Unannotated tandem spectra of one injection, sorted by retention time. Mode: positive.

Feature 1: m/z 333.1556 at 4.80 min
x = np.array([56.965, 161.133, 251.101, 266.996, 269.113, 287.124, 292.096, 310.104, 310.140])
int = np.array([3, 6, 3, 3, 33, 19, 4, 5, 100])

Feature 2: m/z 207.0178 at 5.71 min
x = np.array([115.964, 116.972, 133.975, 156.991, 165.991, 184.002])
int = np.array([100, 5, 46, 5, 8, 19])

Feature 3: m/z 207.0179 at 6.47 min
x = np.array([115.964, 116.972, 133.975, 156.991, 165.991, 184.002])
int = np.array([100, 4, 42, 5, 8, 19])

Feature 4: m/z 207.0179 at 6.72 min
x = np.array([115.964, 116.972, 133.975, 156.991, 165.991, 184.002])
int = np.array([100, 5, 43, 5, 8, 18])

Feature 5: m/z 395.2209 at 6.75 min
x = np.array([116.972, 116.985, 131.000, 143.000, 145.016, 157.016, 158.995, 167.037, 169.052, 170.995, 173.011, 174.990, 177.006, 181.052, 185.011, 187.027, 189.006, 191.022, 195.068, 199.027, 203.021, 209.084, 213.042, 217.038, 313.168, 331.178, 349.189, 367.199])
int = np.array([32, 18, 17, 10, 22, 12, 31, 13, 6, 11, 53, 66, 37, 13, 16, 19, 68, 21, 15, 16, 19, 15, 8, 8, 27, 100, 68, 20])

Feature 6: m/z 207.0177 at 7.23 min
x = np.array([115.964, 116.972, 133.975, 156.991, 165.991, 184.002])
int = np.array([100, 4, 45, 4, 8, 19])

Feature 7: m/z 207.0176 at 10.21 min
x = np.array([115.964, 116.972, 133.975, 156.991, 165.991, 184.002])
int = np.array([100, 5, 42, 5, 8, 17])

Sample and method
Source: Homo sapiens
Instrument: Q Exactive
Material: blood serum
Time: day 0 of diet
Clinical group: rheumatoid arthritis
Treatment: Rox diet
Title: Pilot Data - Human Rheumatoid arthritis
MassIVE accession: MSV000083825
